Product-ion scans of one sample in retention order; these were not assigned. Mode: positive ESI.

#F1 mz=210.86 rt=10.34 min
108.65 ... 55 | 148.90 ... 999 | 165.05 ... 62 | 178.82 ... 109 | 192.22 ... 54 | 192.83 ... 59 | 195.42 ... 125 | 196.52 ... 425

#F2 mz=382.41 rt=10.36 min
146.77 ... 69 | 147.65 ... 74 | 166.87 ... 106 | 178.09 ... 124 | 194.89 ... 459 | 210.02 ... 238 | 215.52 ... 54 | 217.02 ... 96 | 217.69 ... 58 | 231.00 ... 40 | 244.10 ... 560 | 258.87 ... 999 | 259.65 ... 160 | 275.87 ... 119 | 279.47 ... 129 | 354.31 ... 137 | 355.99 ... 90 | 362.63 ... 284

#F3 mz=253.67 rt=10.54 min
98.72 ... 81 | 139.73 ... 171 | 182.89 ... 56 | 186.61 ... 187 | 192.65 ... 70 | 196.93 ... 531 | 206.96 ... 174 | 208.30 ... 186 | 210.93 ... 253 | 221.51 ... 136 | 234.99 ... 952 | 235.86 ... 175 | 236.82 ... 678 | 238.37 ... 194 | 239.44 ... 999 | 243.09 ... 83 | 244.52 ... 48

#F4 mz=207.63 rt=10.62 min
118.97 ... 360 | 119.71 ... 131 | 144.76 ... 216 | 145.84 ... 137 | 149.27 ... 292 | 160.86 ... 71 | 174.92 ... 535 | 175.95 ... 132 | 178.70 ... 186 | 184.14 ... 110 | 188.98 ... 188 | 189.64 ... 626 | 192.23 ... 632 | 193.39 ... 999 | 207.46 ... 95

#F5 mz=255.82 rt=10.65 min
101.93 ... 176 | 149.10 ... 320 | 178.80 ... 127 | 181.19 ... 133 | 182.69 ... 289 | 188.97 ... 117 | 200.71 ... 135 | 208.22 ... 377 | 214.34 ... 332 | 218.33 ... 48 | 219.10 ... 797 | 221.00 ... 169 | 224.89 ... 201 | 228.78 ... 309 | 236.38 ... 167 | 238.34 ... 999 | 238.97 ... 839 | 251.25 ... 170

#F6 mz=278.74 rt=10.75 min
148.86 ... 672 | 166.62 ... 97 | 172.84 ... 45 | 203.93 ... 255 | 204.72 ... 999 | 218.52 ... 111 | 241.18 ... 150 | 242.77 ... 73 | 249.64 ... 221 | 250.64 ... 113 | 260.95 ... 137 | 264.49 ... 426 | 268.50 ... 96

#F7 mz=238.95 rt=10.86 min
116.48 ... 43 | 160.82 ... 79 | 161.61 ... 44 | 162.92 ... 999 | 179.20 ... 44 | 196.92 ... 56 | 201.56 ... 99 | 206.68 ... 112 | 207.86 ... 42 | 220.81 ... 121

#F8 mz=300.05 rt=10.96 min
132.94 ... 111 | 156.03 ... 93 | 162.49 ... 74 | 168.25 ... 54 | 195.36 ... 54 | 207.84 ... 45 | 259.12 ... 42 | 264.45 ... 164 | 269.31 ... 230 | 282.86 ... 999 | 285.29 ... 104 | 288.91 ... 118 | 290.20 ... 50 | 300.27 ... 61

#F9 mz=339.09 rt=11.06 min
163.98 ... 300 | 250.42 ... 511 | 262.78 ... 129 | 310.68 ... 999 | 314.68 ... 184 | 324.17 ... 304 | 325.33 ... 728 | 326.16 ... 847

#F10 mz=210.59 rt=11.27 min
69.75 ... 116 | 72.74 ... 95 | 126.79 ... 221 | 136.11 ... 128 | 148.98 ... 999 | 149.68 ... 295 | 152.71 ... 44 | 154.67 ... 181 | 163.30 ... 117 | 166.72 ... 90 | 168.84 ... 114 | 177.59 ... 552 | 178.73 ... 68 | 181.95 ... 299 | 189.29 ... 81 | 191.60 ... 65 | 194.00 ... 276 | 195.28 ... 279 | 196.50 ... 145

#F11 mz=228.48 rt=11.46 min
98.96 ... 74 | 102.29 ... 100 | 115.30 ... 52 | 143.87 ... 60 | 150.89 ... 163 | 154.89 ... 42 | 169.09 ... 60 | 187.01 ... 177 | 190.49 ... 50 | 200.01 ... 144 | 208.79 ... 109 | 210.64 ... 999 | 212.82 ... 93 | 228.42 ... 203

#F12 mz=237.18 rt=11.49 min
86.97 ... 86 | 96.44 ... 125 | 113.25 ... 110 | 130.56 ... 284 | 136.65 ... 64 | 155.48 ... 92 | 156.89 ... 134 | 163.04 ... 999 | 191.00 ... 228 | 195.67 ... 103 | 201.73 ... 53 | 206.28 ... 103 | 208.53 ... 179 | 218.74 ... 979 | 220.10 ... 97 | 221.35 ... 361 | 222.46 ... 280 | 225.66 ... 59 | 237.28 ... 61

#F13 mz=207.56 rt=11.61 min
72.50 ... 122 | 73.78 ... 105 | 88.72 ... 193 | 130.95 ... 473 | 132.83 ... 44 | 148.35 ... 57 | 161.80 ... 416 | 162.62 ... 512 | 165.03 ... 495 | 166.47 ... 219 | 175.54 ... 920 | 184.58 ... 118 | 188.61 ... 67 | 189.45 ... 999 | 190.62 ... 201 | 192.67 ... 579 | 193.43 ... 126 | 205.75 ... 334 | 207.36 ... 235

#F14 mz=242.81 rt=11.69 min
70.72 ... 444 | 117.97 ... 169 | 122.64 ... 197 | 133.07 ... 206 | 176.60 ... 224 | 183.10 ... 986 | 184.27 ... 230 | 186.76 ... 536 | 192.09 ... 314 | 198.78 ... 273 | 199.82 ... 133 | 206.79 ... 779 | 215.12 ... 999 | 224.87 ... 331 | 227.52 ... 798 | 228.54 ... 605 | 242.84 ... 319

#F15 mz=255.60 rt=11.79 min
83.22 ... 70 | 85.73 ... 106 | 105.01 ... 119 | 126.81 ... 53 | 134.81 ... 222 | 171.78 ... 56 | 176.57 ... 56 | 182.83 ... 65 | 190.74 ... 51 | 192.50 ... 218 | 219.56 ... 72 | 223.02 ... 108 | 226.07 ... 245 | 228.73 ... 48 | 237.12 ... 359 | 238.79 ... 340 | 240.60 ... 999

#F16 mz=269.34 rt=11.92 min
108.81 ... 412 | 122.80 ... 432 | 136.99 ... 80 | 186.73 ... 213 | 192.67 ... 85 | 195.03 ... 207 | 204.66 ... 211 | 213.80 ... 106 | 214.52 ... 286 | 222.78 ... 772 | 226.64 ... 201 | 233.12 ... 117 | 237.54 ... 680 | 240.58 ... 999 | 245.91 ... 98 | 246.56 ... 98 | 251.03 ... 803 | 252.15 ... 122 | 254.75 ... 244 | 261.54 ... 391

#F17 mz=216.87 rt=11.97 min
110.53 ... 90 | 134.83 ... 79 | 142.56 ... 92 | 146.95 ... 389 | 156.43 ... 999 | 179.60 ... 129 | 183.84 ... 327 | 188.86 ... 483 | 198.23 ... 331 | 198.91 ... 911 | 200.04 ... 60 | 202.08 ... 476 | 203.02 ... 347 | 214.50 ... 114

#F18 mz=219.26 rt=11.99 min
70.90 ... 189 | 85.91 ... 255 | 91.03 ... 89 | 145.17 ... 130 | 160.64 ... 462 | 174.44 ... 185 | 178.53 ... 126 | 184.12 ... 210 | 190.85 ... 999 | 196.56 ... 267 | 197.19 ... 151 | 198.73 ... 198 | 201.34 ... 191 | 203.08 ... 183 | 204.44 ... 364

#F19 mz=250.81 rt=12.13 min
140.94 ... 195 | 175.05 ... 118 | 178.09 ... 160 | 191.18 ... 192 | 194.94 ... 143 | 208.89 ... 149 | 218.79 ... 213 | 222.59 ... 326 | 224.53 ... 188 | 226.44 ... 100 | 231.77 ... 166 | 232.73 ... 999 | 234.05 ... 113 | 235.72 ... 343 | 236.44 ... 121 | 237.97 ... 339 | 240.77 ... 132 | 250.54 ... 176

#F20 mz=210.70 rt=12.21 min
73.90 ... 46 | 88.85 ... 44 | 100.03 ... 54 | 149.01 ... 999 | 159.98 ... 79 | 177.63 ... 163 | 178.67 ... 150 | 181.09 ... 58 | 192.14 ... 208 | 192.95 ... 184 | 195.42 ... 49 | 196.42 ... 172 | 210.52 ... 57

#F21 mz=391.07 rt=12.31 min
149.08 ... 773 | 166.90 ... 560 | 260.61 ... 192 | 278.81 ... 999 | 290.28 ... 181 | 312.92 ... 198 | 318.29 ... 57 | 331.59 ... 67 | 340.02 ... 200 | 346.70 ... 89 | 361.28 ... 421 | 362.04 ... 191 | 362.96 ... 209 | 372.33 ... 49

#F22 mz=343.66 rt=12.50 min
235.08 ... 90 | 243.25 ... 53 | 296.46 ... 60 | 326.93 ... 999 | 332.52 ... 119

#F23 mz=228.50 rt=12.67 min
105.16 ... 113 | 113.18 ... 43 | 123.05 ... 179 | 148.16 ... 344 | 171.07 ... 49 | 172.66 ... 56 | 182.74 ... 72 | 197.05 ... 126 | 208.25 ... 75 | 210.32 ... 999 | 210.95 ... 308 | 215.00 ... 50

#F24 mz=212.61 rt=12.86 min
109.22 ... 360 | 110.82 ... 219 | 120.67 ... 419 | 128.67 ... 210 | 140.95 ... 405 | 146.28 ... 493 | 148.92 ... 999 | 149.74 ... 748 | 153.77 ... 92 | 157.17 ... 200 | 165.89 ... 64 | 180.31 ... 758 | 180.91 ... 121 | 194.16 ... 79 | 194.88 ... 509 | 197.54 ... 88 | 198.45 ... 157 | 212.67 ... 187

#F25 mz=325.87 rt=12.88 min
220.34 ... 158 | 237.80 ... 333 | 244.51 ... 401 | 249.53 ... 132 | 250.48 ... 999 | 271.54 ... 321 | 280.99 ... 480 | 287.01 ... 136 | 291.55 ... 153 | 296.57 ... 306 | 297.38 ... 309 | 308.74 ... 77 | 311.85 ... 301 | 316.44 ... 347

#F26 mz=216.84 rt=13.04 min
94.94 ... 234 | 110.89 ... 195 | 124.90 ... 98 | 128.43 ... 288 | 138.96 ... 217 | 141.93 ... 379 | 142.91 ... 100 | 146.85 ... 377 | 154.82 ... 61 | 159.66 ... 354 | 173.00 ... 303 | 188.85 ... 448 | 197.70 ... 232 | 198.75 ... 999 | 205.86 ... 80

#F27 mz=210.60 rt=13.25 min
109.01 ... 84 | 118.09 ... 105 | 136.84 ... 50 | 148.98 ... 999 | 161.91 ... 88 | 164.98 ... 41 | 174.92 ... 46 | 177.88 ... 289 | 182.35 ... 206 | 183.16 ... 68 | 192.76 ... 167

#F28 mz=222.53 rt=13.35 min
118.42 ... 63 | 119.11 ... 88 | 120.99 ... 159 | 151.04 ... 112 | 162.04 ... 79 | 170.57 ... 155 | 175.59 ... 66 | 176.63 ... 999 | 180.77 ... 155 | 185.59 ... 42 | 186.90 ... 160 | 193.56 ... 173 | 195.01 ... 206 | 195.62 ... 120 | 198.53 ... 302 | 204.10 ... 95 | 204.95 ... 117 | 206.77 ... 283 | 207.71 ... 88 | 211.55 ... 69 | 212.70 ... 58 | 222.31 ... 296

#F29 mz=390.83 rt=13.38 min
148.97 ... 762 | 165.73 ... 200 | 166.90 ... 680 | 179.08 ... 244 | 203.03 ... 999 | 251.22 ... 326 | 253.94 ... 185 | 257.77 ... 544 | 260.37 ... 156 | 279.15 ... 224 | 346.48 ... 522 | 355.57 ... 287 | 373.30 ... 760 | 376.55 ... 206

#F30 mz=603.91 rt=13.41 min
202.45 ... 41 | 260.84 ... 80 | 265.10 ... 148 | 325.70 ... 226 | 341.96 ... 84 | 359.93 ... 114 | 389.34 ... 296 | 440.96 ... 41 | 460.96 ... 169 | 489.04 ... 999

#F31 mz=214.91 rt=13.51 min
68.45 ... 51 | 108.93 ... 204 | 126.91 ... 121 | 152.38 ... 138 | 157.77 ... 999 | 158.86 ... 82 | 172.61 ... 66 | 182.49 ... 58 | 196.91 ... 166 | 200.52 ... 284 | 201.68 ... 81 | 207.59 ... 135 | 214.79 ... 286

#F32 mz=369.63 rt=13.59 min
227.19 ... 63 | 322.54 ... 154 | 326.90 ... 50 | 338.99 ... 86 | 341.37 ... 999 | 345.10 ... 356 | 345.97 ... 112 | 360.29 ... 129

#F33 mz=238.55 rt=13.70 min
82.67 ... 148 | 134.07 ... 144 | 163.01 ... 999 | 178.95 ... 177 | 179.85 ... 87 | 190.85 ... 62 | 193.18 ... 68 | 194.69 ... 180 | 210.69 ... 127 | 220.54 ... 146

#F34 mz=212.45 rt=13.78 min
94.68 ... 177 | 99.61 ... 184 | 133.88 ... 193 | 143.05 ... 156 | 150.01 ... 382 | 175.98 ... 206 | 177.13 ... 597 | 179.78 ... 163 | 180.81 ... 266 | 194.26 ... 273 | 194.97 ... 999 | 197.41 ... 489

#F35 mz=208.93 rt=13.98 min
152.85 ... 122 | 162.66 ... 390 | 165.82 ... 206 | 172.69 ... 400 | 175.43 ... 142 | 176.27 ... 120 | 177.17 ... 134 | 178.71 ... 51 | 180.40 ... 472 | 190.74 ... 999 | 191.82 ... 309 | 193.99 ... 632 | 194.89 ... 108

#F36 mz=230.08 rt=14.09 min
99.50 ... 283 | 107.90 ... 127 | 151.00 ... 137 | 165.44 ... 136 | 174.02 ... 308 | 185.01 ... 52 | 194.99 ... 275 | 202.02 ... 242 | 212.64 ... 999 | 215.64 ... 450

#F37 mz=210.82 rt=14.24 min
69.90 ... 82 | 107.27 ... 85 | 120.87 ... 151 | 140.78 ... 92 | 148.92 ... 999 | 164.19 ... 46 | 166.76 ... 150 | 177.65 ... 130 | 178.72 ... 128 | 182.59 ... 53 | 192.59 ... 838 | 195.43 ... 70 | 196.68 ... 73 | 208.68 ... 54

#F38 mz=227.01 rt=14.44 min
84.71 ... 117 | 95.04 ... 416 | 114.16 ... 340 | 131.61 ... 50 | 134.82 ... 148 | 135.60 ... 197 | 146.60 ... 231 | 148.22 ... 90 | 148.95 ... 183 | 152.38 ... 92 | 158.53 ... 138 | 170.83 ... 272 | 171.52 ... 210 | 180.83 ... 140 | 194.74 ... 430 | 198.00 ... 68 | 201.42 ... 62 | 208.59 ... 999 | 209.82 ... 439 | 212.89 ... 158 | 226.99 ... 248

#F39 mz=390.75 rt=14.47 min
121.16 ... 121 | 146.73 ... 170 | 148.96 ... 787 | 180.74 ... 78 | 260.12 ... 82 | 270.12 ... 227 | 277.03 ... 218 | 278.46 ... 525 | 279.09 ... 519 | 284.79 ... 363 | 291.66 ... 999 | 298.75 ... 115 | 301.10 ... 106 | 305.15 ... 83 | 317.62 ... 124 | 337.07 ... 557 | 338.19 ... 756 | 347.38 ... 281 | 350.35 ... 378 | 361.59 ... 313 | 366.16 ... 723 | 371.13 ... 109 | 372.81 ... 74 | 378.47 ... 187 | 385.18 ... 485

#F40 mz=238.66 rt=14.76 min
123.00 ... 121 | 162.85 ... 999 | 191.76 ... 40 | 202.84 ... 122 | 205.48 ... 152 | 210.65 ... 137 | 220.82 ... 89

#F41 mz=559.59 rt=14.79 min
168.52 ... 119 | 225.68 ... 91 | 315.61 ... 204 | 391.97 ... 999 | 409.94 ... 586 | 503.57 ... 116 | 541.23 ... 196 | 542.12 ... 248

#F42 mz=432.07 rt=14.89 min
174.40 ... 43 | 176.73 ... 93 | 264.59 ... 138 | 326.89 ... 60 | 337.32 ... 135 | 358.23 ... 62 | 396.84 ... 95 | 415.02 ... 999

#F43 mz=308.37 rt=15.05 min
210.81 ... 536 | 214.43 ... 251 | 219.67 ... 261 | 233.60 ... 90 | 235.15 ... 179 | 238.57 ... 381 | 245.53 ... 194 | 250.57 ... 232 | 262.47 ... 48 | 268.68 ... 188 | 280.69 ... 249 | 285.62 ... 292 | 286.36 ... 98 | 290.48 ... 115 | 293.10 ... 658 | 294.13 ... 323 | 300.85 ... 142 | 306.66 ... 196 | 308.48 ... 999

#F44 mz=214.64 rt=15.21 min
94.89 ... 131 | 96.89 ... 76 | 108.30 ... 383 | 110.55 ... 205 | 126.73 ... 167 | 140.42 ... 239 | 150.09 ... 67 | 151.61 ... 65 | 155.14 ... 153 | 157.69 ... 999 | 169.64 ... 119 | 172.86 ... 267 | 186.08 ... 48 | 187.86 ... 42 | 196.28 ... 54 | 196.98 ... 240 | 204.51 ... 66

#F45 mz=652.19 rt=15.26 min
243.97 ... 649 | 253.02 ... 43 | 301.53 ... 65 | 380.89 ... 78 | 409.05 ... 233 | 439.94 ... 999 | 506.03 ... 51 | 641.42 ... 53

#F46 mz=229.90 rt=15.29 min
117.68 ... 183 | 153.55 ... 160 | 169.46 ... 176 | 172.91 ... 134 | 182.45 ... 145 | 184.84 ... 61 | 194.75 ... 109 | 197.42 ... 98 | 200.67 ... 104 | 211.75 ... 113 | 212.78 ... 999

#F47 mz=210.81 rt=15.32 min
69.73 ... 67 | 108.45 ... 94 | 125.74 ... 54 | 141.03 ... 53 | 148.89 ... 999 | 177.73 ... 79 | 178.75 ... 198 | 182.87 ... 166 | 192.73 ... 226 | 194.33 ... 196 | 195.61 ... 100 | 196.34 ... 45

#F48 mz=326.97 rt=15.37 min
105.78 ... 65 | 147.04 ... 126 | 174.23 ... 41 | 184.15 ... 127 | 184.87 ... 438 | 212.81 ... 999 | 233.42 ... 42 | 244.00 ... 340 | 250.92 ... 48 | 263.19 ... 83 | 280.25 ... 56 | 298.55 ... 184 | 300.44 ... 65 | 308.03 ... 192 | 309.00 ... 307 | 311.54 ... 200 | 312.39 ... 290 | 315.72 ... 140

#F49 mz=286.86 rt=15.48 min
174.80 ... 999 | 177.18 ... 173 | 190.74 ... 364 | 196.52 ... 137 | 222.97 ... 615 | 228.93 ... 337 | 267.95 ... 563 | 269.69 ... 701 | 272.62 ... 551 | 276.32 ... 248

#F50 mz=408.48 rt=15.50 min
140.93 ... 166 | 214.80 ... 214 | 222.47 ... 273 | 244.94 ... 111 | 281.20 ... 186 | 284.88 ... 280 | 304.39 ... 223 | 309.57 ... 662 | 357.92 ... 999 | 367.65 ... 393 | 375.68 ... 502 | 376.98 ... 91 | 378.49 ... 824 | 381.47 ... 67 | 394.18 ... 969 | 396.94 ... 480 | 408.26 ... 209

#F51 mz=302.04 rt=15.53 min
149.07 ... 79 | 156.98 ... 135 | 158.96 ... 53 | 186.31 ... 51 | 227.64 ... 86 | 236.86 ... 309 | 249.41 ... 48 | 254.86 ... 61 | 255.94 ... 114 | 266.98 ... 208 | 268.95 ... 131 | 270.92 ... 224 | 272.82 ... 158 | 277.99 ... 75 | 282.60 ... 228 | 284.72 ... 104 | 287.38 ... 999 | 291.15 ... 93 | 295.03 ... 116 | 296.21 ... 148 | 301.76 ... 163

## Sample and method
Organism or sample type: Glutamicibacter arilaitensis
MS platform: impact
Preparation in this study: XAD16 resin extraction, back-extracted with DCM:MeOH 50:50, C18 SPE step gradient into fractions, analysed by LC-MS/MS on a qTOF (Bruker impact).
This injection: setting: small scale culture; strain: JB182; medium: 10% liquid cheese curd medium; extract: crude extract; treatment: untreated (no desferrioxamine)
Data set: fractionated extractions JB182 qTOF Fractions D E F
MassIVE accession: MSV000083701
